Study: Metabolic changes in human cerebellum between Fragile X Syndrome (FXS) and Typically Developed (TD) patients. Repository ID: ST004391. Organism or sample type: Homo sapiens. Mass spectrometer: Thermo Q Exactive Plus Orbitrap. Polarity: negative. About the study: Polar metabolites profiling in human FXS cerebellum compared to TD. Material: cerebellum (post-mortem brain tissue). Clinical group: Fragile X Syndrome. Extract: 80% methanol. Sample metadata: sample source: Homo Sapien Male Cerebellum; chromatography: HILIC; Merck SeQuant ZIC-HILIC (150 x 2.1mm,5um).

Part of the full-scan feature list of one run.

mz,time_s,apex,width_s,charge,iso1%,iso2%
151.039,954,2.8e4,16,-,-,-
174.915,954,2.7e4,20,-,-,-
156.066,954,2.2e4,28,-,-,-
160.062,955,4.6e4,6,-,-,-
107.049,955,2.9e4,20,-,-,-
125.060,955,2.7e4,15,-,-,-
99.007,955,2.6e4,9,-,-,-
242.105,955,2.5e4,6,-,-,-
240.089,955,2.4e4,7,-,-,-
244.084,961,2.5e4,6,-,-,-
175.062,963,2.0e5,6,-,-,-
159.067,963,1.9e5,6,-,-,-
124.051,963,1.7e5,6,-,-,-
129.055,963,1.7e5,9,-,-,-
157.051,963,1.6e5,9,-,-,-
120.056,963,1.6e5,10,-,-,-
133.051,963,1.6e5,6,-,-,-
108.019,963,1.6e5,6,-,-,-
121.040,963,1.6e5,20,-,-,-
130.040,963,1.5e5,9,-,-,-
110.035,963,1.4e5,6,-,-,-
189.078,963,1.4e5,6,-,-,-
149.046,963,1.3e5,6,-,-,-
82.040,963,1.3e5,99,-,-,-
177.077,963,1.3e5,6,-,-,-
147.067,963,1.2e5,9,-,-,-
162.066,963,1.2e5,7,-,-,-
152.046,963,1.2e5,6,-,-,-
202.073,963,1.2e5,7,-,-,-
161.046,963,1.1e5,7,-,-,-
164.046,963,1.1e5,6,-,-,-
107.043,963,1.1e5,10,-,-,-
93.008,963,1.0e5,6,-,-,-
172.062,963,1.0e5,6,-,-,-
190.073,963,9.4e4,6,-,-,-
160.051,963,9.4e4,7,-,-,-
173.046,963,9.4e4,6,-,-,-
146.035,963,9.2e4,6,-,-,-
166.061,963,9.2e4,6,-,-,-
94.003,963,8.0e4,4,-,-,-
201.078,963,7.5e4,6,-,-,-
135.030,963,7.5e4,4,-,-,-
198.078,963,7.5e4,6,-,-,-
216.089,963,7.3e4,7,-,-,-
144.056,963,7.2e4,7,-,-,-
178.061,963,7.0e4,6,-,-,-
179.057,963,6.8e4,6,-,-,-
116.024,963,6.7e4,6,-,-,-
191.057,963,6.4e4,6,-,-,-
214.073,963,6.4e4,6,-,-,-
140.046,963,6.0e4,26,-,-,-
135.055,963,5.9e4,6,-,-,-
184.062,963,5.7e4,7,-,-,-
120.019,963,5.6e4,7,-,-,-
205.073,963,5.6e4,4,-,-,-
137.046,963,5.6e4,4,-,-,-
193.072,963,5.5e4,6,-,-,-
151.050,963,5.5e4,6,-,-,-
188.057,963,5.0e4,9,-,-,-
151.062,963,4.7e4,6,-,-,-
200.094,963,4.5e4,9,-,-,-
154.061,963,4.5e4,4,-,-,-
203.093,963,4.4e4,6,-,-,-
213.089,963,4.4e4,6,-,-,-
176.046,963,4.4e4,7,-,-,-
158.046,963,4.3e4,7,-,-,-
108.055,963,4.2e4,7,-,-,-
203.057,963,4.2e4,6,-,-,-
159.030,963,4.2e4,6,-,-,-
98.035,963,4.2e4,6,-,-,-
161.082,963,4.2e4,6,-,-,-
207.088,963,4.0e4,4,-,-,-
212.094,963,4.0e4,10,-,-,-
165.077,963,4.0e4,7,-,-,-
164.082,963,4.0e4,7,-,-,-
225.089,963,3.9e4,6,-,-,-
174.078,963,3.9e4,4,-,-,-
176.057,963,3.8e4,4,-,-,-
153.030,963,3.6e4,4,-,-,-
115.014,963,3.6e4,6,-,-,-
141.030,963,3.5e4,4,-,-,-
230.105,963,3.4e4,4,-,-,-
232.084,963,3.4e4,4,-,-,-
211.073,963,3.4e4,6,-,-,-
158.035,963,3.4e4,6,-,-,-
210.078,963,3.3e4,9,-,-,-
96.055,963,3.3e4,6,-,-,-
108.044,963,3.3e4,10,-,-,-
241.084,963,3.2e4,6,-,-,-
226.073,963,3.2e4,4,-,-,-
243.100,963,3.1e4,4,-,-,-
138.019,963,3.1e4,16,-,-,-
255.100,963,3.0e4,4,-,-,-
230.068,963,3.0e4,4,-,-,-
135.019,963,3.0e4,6,-,-,-
191.093,963,2.9e4,6,-,-,-
246.100,963,2.8e4,6,-,-,-
229.084,963,2.8e4,6,-,-,-
168.077,963,2.6e4,6,-,-,-
123.030,963,2.4e4,6,-,-,-
206.068,963,2.4e4,6,-,-,-
155.045,963,2.4e4,25,-,-,-
221.068,963,2.3e4,4,-,-,-
124.039,963,2.3e4,28,-,-,-
116.034,963,2.3e4,19,-,-,-
140.965,964,2.3e4,20,-,-,-
147.027,967,3.1e4,9,-,-,-
152.923,967,3.0e4,19,-,-,-
129.055,968,1.5e5,6,-,-,-
101.060,970,1.4e5,6,-,-,-
91.029,971,1.4e5,10,-,-,-
131.035,971,1.3e5,15,-,-,-
200.094,971,4.3e4,13,-,-,-
204.089,971,3.9e4,6,-,-,-
255.100,971,3.3e4,4,-,-,-
196.062,971,2.8e4,6,-,-,-
230.068,971,2.8e4,4,-,-,-
96.055,971,2.6e4,17,-,-,-
239.105,971,2.5e4,4,-,-,-
246.100,971,2.5e4,4,-,-,-
95.979,974,2.3e4,32,-,-,-
101.060,976,1.4e5,13,-,-,-
137.046,976,3.5e4,10,-,-,-
72.008,977,2.2e4,23,-,-,-
172.105,979,3.2e4,122,-,-,-
91.029,980,1.7e5,9,-,-,-
210.078,980,4.2e4,17,-,-,-
158.035,980,3.3e4,9,-,-,-
135.019,980,3.3e4,9,-,-,-
158.046,980,3.2e4,10,-,-,-
165.077,980,3.2e4,9,-,-,-
154.061,980,2.9e4,12,-,-,-
226.073,980,2.8e4,7,-,-,-
127.039,980,2.8e4,15,-,-,-
172.142,980,2.7e4,28,-,-,-
116.923,980,2.5e4,6,-,-,-
230.068,980,2.5e4,4,-,-,-
131.035,984,1.1e5,7,-,-,-
